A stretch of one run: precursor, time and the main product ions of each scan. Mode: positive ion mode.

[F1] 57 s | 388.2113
vs above 60% of base peak	388.212
s 25-60%	371.197
m 5-25%	157.103, 163.079, 175.014, 259.197, 315.137, 371.212
w below 5%	105.037, 159.115, 231.084, 259.064

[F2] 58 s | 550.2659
vs above 60% of base peak	550.272
m 5-25%	393.086, 449.147, 494.210, 505.217
w below 5%	105.071, 119.050, 119.084, 265.107, 337.015, 385.169, 477.146, 505.238, 533.256

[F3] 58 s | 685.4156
vs above 60% of base peak	289.227, 429.066
m 5-25%	140.143, 341.018, 342.016, 356.065, 437.190, 438.205, 453.153, 569.092, 625.165
w below 5%	261.026

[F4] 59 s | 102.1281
vs above 60% of base peak	60.049, 102.130
m 5-25%	58.070, 60.085, 74.098
w below 5%	72.085

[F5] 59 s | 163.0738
vs above 60% of base peak	77.040, 105.034, 163.075
m 5-25%	51.026, 77.051, 102.964
w below 5%	55.057

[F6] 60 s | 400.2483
vs above 60% of base peak	88.113, 133.065
s 25-60%	187.111, 233.115, 400.252
m 5-25%	83.053, 119.087, 157.103, 159.117, 169.100, 249.105, 383.180
w below 5%	88.079, 131.082

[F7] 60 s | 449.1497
vs above 60% of base peak	449.147
s 25-60%	393.083, 393.105
m 5-25%	337.034
w below 5%	260.999

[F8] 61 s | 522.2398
vs above 60% of base peak	449.146
s 25-60%	393.083, 522.242
m 5-25%	337.022, 505.205, 505.233
w below 5%	105.078, 466.178

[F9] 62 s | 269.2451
vs above 60% of base peak	269.243
s 25-60%	95.088, 135.115, 186.990, 251.165, 251.197, 252.158, 252.200
m 5-25%	81.072, 144.162, 149.133, 155.105, 251.218, 252.170

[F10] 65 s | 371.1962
vs above 60% of base peak	59.064, 371.200
m 5-25%	157.105
w below 5%	119.082, 151.074, 194.908

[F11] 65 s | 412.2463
vs above 60% of base peak	100.117, 412.250
m 5-25%	83.083, 133.064, 245.117
w below 5%	199.108, 217.057

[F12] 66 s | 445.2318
vs above 60% of base peak	445.232
s 25-60%	400.252
m 5-25%	59.062, 399.244, 400.220
w below 5%	236.980

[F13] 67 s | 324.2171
vs above 60% of base peak	149.021, 279.161, 324.219
s 25-60%	279.091
m 5-25%	181.055, 205.087, 265.150, 282.181, 307.226

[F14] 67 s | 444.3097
vs above 60% of base peak	399.252
m 5-25%	199.072, 299.154, 399.207
w below 5%	399.184

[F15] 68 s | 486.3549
vs above 60% of base peak	486.353
s 25-60%	88.114
m 5-25%	441.221
w below 5%	105.070, 119.085, 119.096, 133.067, 173.081, 299.057, 384.158, 399.257, 469.258

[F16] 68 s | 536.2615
vs above 60% of base peak	393.086, 519.239, 536.261
s 25-60%	281.052, 337.018, 415.036, 449.151, 519.219
m 5-25%	105.072, 129.060, 133.065, 279.120, 399.187

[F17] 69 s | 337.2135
vs above 60% of base peak	59.063
s 25-60%	133.071, 187.107, 279.093, 337.214
w below 5%	169.101

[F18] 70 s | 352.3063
vs above 60% of base peak	335.274
s 25-60%	74.096, 89.063, 195.123, 279.100, 320.240, 335.293
m 5-25%	133.088
w below 5%	98.976

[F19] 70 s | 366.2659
vs above 60% of base peak	88.114
s 25-60%	366.268
m 5-25%	279.095
w below 5%	89.059, 149.029, 201.046, 205.054, 223.037, 282.195, 283.172

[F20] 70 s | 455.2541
vs above 60% of base peak	455.252
s 25-60%	59.064
w below 5%	88.116, 395.207

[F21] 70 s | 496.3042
vs above 60% of base peak	496.301
s 25-60%	397.199, 455.121
m 5-25%	83.085, 100.106, 100.117, 263.113

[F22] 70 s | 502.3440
vs above 60% of base peak	361.271
m 5-25%	88.113, 269.217
w below 5%	59.062, 133.102, 135.078, 157.103, 171.118, 189.157, 203.178

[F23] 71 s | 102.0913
vs above 60% of base peak	60.048, 102.093
m 5-25%	58.068, 60.086, 74.100

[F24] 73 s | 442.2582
vs above 60% of base peak	397.200
s 25-60%	263.127
m 5-25%	119.084

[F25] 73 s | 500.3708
vs above 60% of base peak	119.086, 455.225, 457.227
s 25-60%	337.285, 415.200, 500.376
m 5-25%	102.125, 102.133, 120.966, 337.266, 455.259

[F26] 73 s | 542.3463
vs above 60% of base peak	525.179
m 5-25%	100.114, 231.111, 309.173, 371.235, 469.121, 483.246, 542.342
w below 5%	133.066, 327.188, 337.030, 337.271, 359.250, 413.044

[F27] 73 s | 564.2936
vs above 60% of base peak	413.196, 564.290
s 25-60%	133.066, 547.278
m 5-25%	105.069, 129.051, 279.128
w below 5%	119.089

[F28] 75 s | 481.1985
vs above 60% of base peak	481.200
m 5-25%	472.322
w below 5%	420.972

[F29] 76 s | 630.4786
vs above 60% of base peak	630.478
m 5-25%	133.094, 459.264, 459.284
w below 5%	117.089, 133.079, 177.106, 309.196, 459.251, 613.436

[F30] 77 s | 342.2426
vs above 60% of base peak	342.243
m 5-25%	133.062, 248.061, 301.068, 307.257, 325.191, 325.265
w below 5%	88.112, 171.080, 282.068, 325.147

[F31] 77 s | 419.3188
vs above 60% of base peak	419.322
m 5-25%	71.094, 149.020, 149.033, 293.164, 318.194, 363.172

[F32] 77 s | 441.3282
vs above 60% of base peak	380.960, 441.322
s 25-60%	133.069, 172.938
m 5-25%	59.059, 59.070, 119.089, 214.948

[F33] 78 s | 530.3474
vs above 60% of base peak	389.266
s 25-60%	530.349
m 5-25%	88.116, 119.088, 330.283
w below 5%	57.037, 88.076, 88.105, 103.039, 143.087, 151.147, 173.138, 415.224

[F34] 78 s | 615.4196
vs above 60% of base peak	597.905, 615.418
s 25-60%	589.399
m 5-25%	69.054, 309.285, 494.151, 494.169
w below 5%	59.063, 309.274

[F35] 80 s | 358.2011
vs above 60% of base peak	341.094
s 25-60%	309.205
m 5-25%	135.088, 165.072, 221.114, 281.216, 341.066
w below 5%	107.060, 151.110, 154.929, 167.089, 247.058, 256.970, 259.179

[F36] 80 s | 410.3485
vs above 60% of base peak	410.353
s 25-60%	239.148, 393.307, 393.331
m 5-25%	89.059, 132.140, 195.121
w below 5%	133.088

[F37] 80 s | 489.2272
vs above 60% of base peak	489.227
m 5-25%	59.066, 133.065, 472.268
w below 5%	135.088

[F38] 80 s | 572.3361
vs above 60% of base peak	572.329
m 5-25%	184.065, 184.076, 310.281, 545.882, 554.354, 566.383
w below 5%	309.292

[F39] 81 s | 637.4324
vs above 60% of base peak	637.431
s 25-60%	309.280, 611.397, 619.910
m 5-25%	495.219
w below 5%	133.088, 517.361, 619.943

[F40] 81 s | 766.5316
vs above 60% of base peak	766.527
s 25-60%	749.503
w below 5%	133.085, 177.111, 247.206, 265.162, 309.195

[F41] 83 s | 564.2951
vs above 60% of base peak	547.268, 564.287
s 25-60%	119.087
m 5-25%	133.068, 279.135, 413.196, 427.183, 547.237

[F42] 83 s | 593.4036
vs above 60% of base peak	593.406
s 25-60%	309.280, 548.274, 567.373, 575.891
m 5-25%	119.083, 177.113, 265.253, 279.127, 309.266, 414.184, 576.391, 584.902, 584.914

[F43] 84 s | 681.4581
vs above 60% of base peak	681.449
s 25-60%	655.436
m 5-25%	623.297, 663.939
w below 5%	89.061, 184.064

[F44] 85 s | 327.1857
vs above 60% of base peak	98.985, 267.161
s 25-60%	174.992, 251.000
m 5-25%	152.064, 153.070, 168.054, 215.031, 233.037, 251.045, 267.042, 310.174
w below 5%	80.982, 228.096

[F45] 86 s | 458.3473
vs above 60% of base peak	441.317, 458.346
s 25-60%	315.181
m 5-25%	165.092, 247.211, 335.255, 413.223, 441.238
w below 5%	71.086, 119.088, 121.059, 133.086, 161.130, 291.235

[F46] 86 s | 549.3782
vs above 60% of base peak	531.859, 549.374
s 25-60%	309.279, 341.126, 523.348
m 5-25%	89.061, 133.084, 184.069, 195.125, 265.249, 385.146, 429.162, 487.061, 540.861

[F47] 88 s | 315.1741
vs above 60% of base peak	117.070
m 5-25%	91.056, 115.053, 195.118
w below 5%	98.977, 195.083, 254.901, 274.130

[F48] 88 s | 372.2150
vs above 60% of base peak	159.117
m 5-25%	128.060, 131.084, 133.063, 144.093, 157.095, 205.121, 309.181, 327.003, 355.103, 355.181
w below 5%	117.071, 119.079, 327.080

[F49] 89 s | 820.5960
vs above 60% of base peak	820.607
m 5-25%	213.222, 635.357
w below 5%	177.108

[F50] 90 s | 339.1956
vs above 60% of base peak	133.065, 189.126
m 5-25%	105.070, 158.995, 256.955, 339.200
w below 5%	59.064, 98.974, 134.141, 159.032, 174.941, 227.081

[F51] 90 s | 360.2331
vs above 60% of base peak	163.076, 360.233
s 25-60%	343.101
m 5-25%	105.040
w below 5%	214.955

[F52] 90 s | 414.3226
vs above 60% of base peak	271.151, 397.196, 397.289
s 25-60%	88.113, 100.114, 397.306
m 5-25%	89.061, 119.084, 121.065, 133.068, 207.100, 263.121, 294.182, 397.221

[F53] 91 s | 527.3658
vs above 60% of base peak	309.278, 527.360
s 25-60%	467.189, 501.336, 509.849
m 5-25%	87.044, 149.130

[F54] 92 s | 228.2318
vs above 60% of base peak	228.231
m 5-25%	127.085, 149.056, 175.150, 211.115
w below 5%	60.051, 102.089

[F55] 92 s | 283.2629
vs above 60% of base peak	102.969, 114.962, 223.061, 265.249
s 25-60%	163.018, 241.080
m 5-25%	64.984, 83.049, 84.084

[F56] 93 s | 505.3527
vs above 60% of base peak	505.356
s 25-60%	364.294, 479.337, 487.834
m 5-25%	175.097, 309.274, 363.280, 364.312, 389.128, 445.183

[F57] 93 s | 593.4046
vs above 60% of base peak	575.887, 593.403
s 25-60%	309.275, 567.370
m 5-25%	111.043, 133.084, 283.264, 327.206, 535.307, 548.268, 567.390, 575.969, 576.377, 584.874

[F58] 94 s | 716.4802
vs above 60% of base peak	716.490
m 5-25%	309.272, 699.424, 707.966
w below 5%	309.293

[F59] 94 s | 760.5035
vs above 60% of base peak	760.498
s 25-60%	751.983
m 5-25%	309.277
w below 5%	89.058, 133.084, 133.096, 175.097, 281.044, 415.246, 419.320, 551.312, 743.505

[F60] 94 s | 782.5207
vs above 60% of base peak	782.514
s 25-60%	774.008
m 5-25%	309.278, 765.489
w below 5%	89.057, 133.089, 177.121, 309.300, 327.205, 459.362, 721.472, 722.212, 774.032

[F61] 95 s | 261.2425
vs above 60% of base peak	98.977
s 25-60%	99.978, 158.995
m 5-25%	140.002, 159.026, 159.990, 160.012, 160.038, 200.052, 201.096
w below 5%	159.039, 219.080

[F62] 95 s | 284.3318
vs above 60% of base peak	284.333
m 5-25%	84.082, 88.115, 176.117, 239.148, 242.152, 249.183, 267.197, 267.234
w below 5%	159.148, 239.162, 249.227, 266.251, 267.178

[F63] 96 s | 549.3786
vs above 60% of base peak	531.864, 549.382
s 25-60%	309.279, 523.347
m 5-25%	133.089, 195.120, 263.127, 283.264, 371.230, 375.200, 504.234, 504.257, 532.344, 540.862

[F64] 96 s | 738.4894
vs above 60% of base peak	738.489
s 25-60%	309.282, 729.988
m 5-25%	529.150, 676.316, 721.463, 729.959
w below 5%	89.064, 133.095, 221.128, 703.413

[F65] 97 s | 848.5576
vs above 60% of base peak	848.547
s 25-60%	309.281
m 5-25%	788.189, 840.035
w below 5%	133.093

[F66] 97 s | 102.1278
vs above 60% of base peak	60.048, 102.130
m 5-25%	60.084, 74.100
w below 5%	58.067

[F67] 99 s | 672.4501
vs above 60% of base peak	655.323, 672.446
s 25-60%	309.283, 599.265, 655.289, 663.916
m 5-25%	269.138, 663.929, 663.944

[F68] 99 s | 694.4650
vs above 60% of base peak	694.466
s 25-60%	309.279, 579.535, 685.959
m 5-25%	463.247, 677.455, 685.940
w below 5%	177.113, 677.480, 686.457

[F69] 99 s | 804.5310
vs above 60% of base peak	804.529
s 25-60%	309.278, 796.000
m 5-25%	177.109, 796.035
w below 5%	89.056, 133.084

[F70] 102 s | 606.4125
vs above 60% of base peak	597.907, 606.414
s 25-60%	309.278, 589.390
m 5-25%	89.061
w below 5%	239.149

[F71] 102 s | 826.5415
vs above 60% of base peak	826.550
s 25-60%	309.276, 818.033
m 5-25%	133.084, 177.114, 199.096, 809.501
w below 5%	818.058

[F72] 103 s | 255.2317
vs above 60% of base peak	255.229
s 25-60%	191.175, 213.129
m 5-25%	71.088, 84.046, 95.083, 121.104, 171.078, 213.159, 219.201, 237.150, 237.223, 238.172

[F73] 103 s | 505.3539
vs above 60% of base peak	445.190
s 25-60%	283.260, 364.272
m 5-25%	175.098, 309.278, 479.323, 496.843
w below 5%	133.087

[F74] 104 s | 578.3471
vs above 60% of base peak	578.339
s 25-60%	457.202, 572.384
m 5-25%	119.087, 237.160, 283.266, 518.256, 533.273, 533.292, 561.241
w below 5%	133.061

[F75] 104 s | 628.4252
vs above 60% of base peak	619.909
m 5-25%	133.088, 137.059, 309.267, 309.284, 375.203, 507.214

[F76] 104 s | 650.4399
vs above 60% of base peak	641.927, 650.440
s 25-60%	309.276
m 5-25%	133.091, 411.100, 532.343, 590.281, 633.406
w below 5%	89.055, 118.118, 546.245

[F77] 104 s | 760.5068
vs above 60% of base peak	760.501
s 25-60%	309.280
m 5-25%	133.085, 751.984, 752.010
w below 5%	177.111, 239.149, 247.234, 283.169, 327.202, 375.206, 479.206, 698.339, 751.962

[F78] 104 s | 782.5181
vs above 60% of base peak	782.519
s 25-60%	309.278
m 5-25%	773.998
w below 5%	133.082, 184.067, 221.144, 327.197, 331.172, 375.195, 660.167, 720.191, 738.391, 765.487, 773.978

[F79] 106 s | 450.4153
vs above 60% of base peak	433.155
m 5-25%	88.113, 433.122
w below 5%	377.090

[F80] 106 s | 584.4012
vs above 60% of base peak	567.371, 584.399
s 25-60%	309.279, 575.888
m 5-25%	89.061, 316.187, 497.273, 497.301
w below 5%	69.038, 111.042, 223.066, 404.278

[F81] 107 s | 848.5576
vs above 60% of base peak	848.555
m 5-25%	309.283, 840.047
w below 5%	287.156, 309.269, 353.296, 503.300, 532.329, 840.021

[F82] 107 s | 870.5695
vs above 60% of base peak	870.570
m 5-25%	133.085, 309.277
w below 5%	104.109, 265.238, 283.180, 375.199, 463.255, 590.271, 853.514, 862.051

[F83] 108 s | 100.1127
vs above 60% of base peak	55.058, 83.087, 100.112
m 5-25%	58.067
w below 5%	53.044

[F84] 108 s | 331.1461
vs above 60% of base peak	220.125, 235.148
s 25-60%	331.145
m 5-25%	91.060, 98.985, 149.024, 150.028, 176.987, 205.098, 313.137
w below 5%	174.990, 237.160, 252.994, 281.106

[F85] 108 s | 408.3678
vs above 60% of base peak	408.364
s 25-60%	149.023, 391.251
m 5-25%	195.114, 195.129, 251.046, 283.051, 319.188
w below 5%	89.056, 133.090

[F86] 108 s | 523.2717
vs above 60% of base peak	523.278
s 25-60%	359.203
m 5-25%	59.063
w below 5%	184.074

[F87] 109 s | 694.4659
vs above 60% of base peak	694.465
s 25-60%	309.279, 579.538
m 5-25%	133.085, 531.192, 551.301, 588.281, 677.443, 685.937, 685.956
w below 5%	305.175, 463.263

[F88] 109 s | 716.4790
vs above 60% of base peak	716.478
m 5-25%	309.283, 532.352, 699.416, 707.953
w below 5%	89.064, 129.062, 133.085, 133.094, 265.160, 459.282

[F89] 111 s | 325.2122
vs above 60% of base peak	325.210
m 5-25%	280.095
w below 5%	88.114, 151.081, 192.097

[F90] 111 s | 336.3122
vs above 60% of base peak	151.095, 319.283, 336.314
s 25-60%	89.063
m 5-25%	169.157
w below 5%	89.089, 133.090, 149.024, 165.069, 257.245, 319.315

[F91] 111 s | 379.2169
vs above 60% of base peak	319.193
m 5-25%	214.950, 337.209
w below 5%	320.191

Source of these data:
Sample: method: positive ion mode; run type: pooled QC
Study: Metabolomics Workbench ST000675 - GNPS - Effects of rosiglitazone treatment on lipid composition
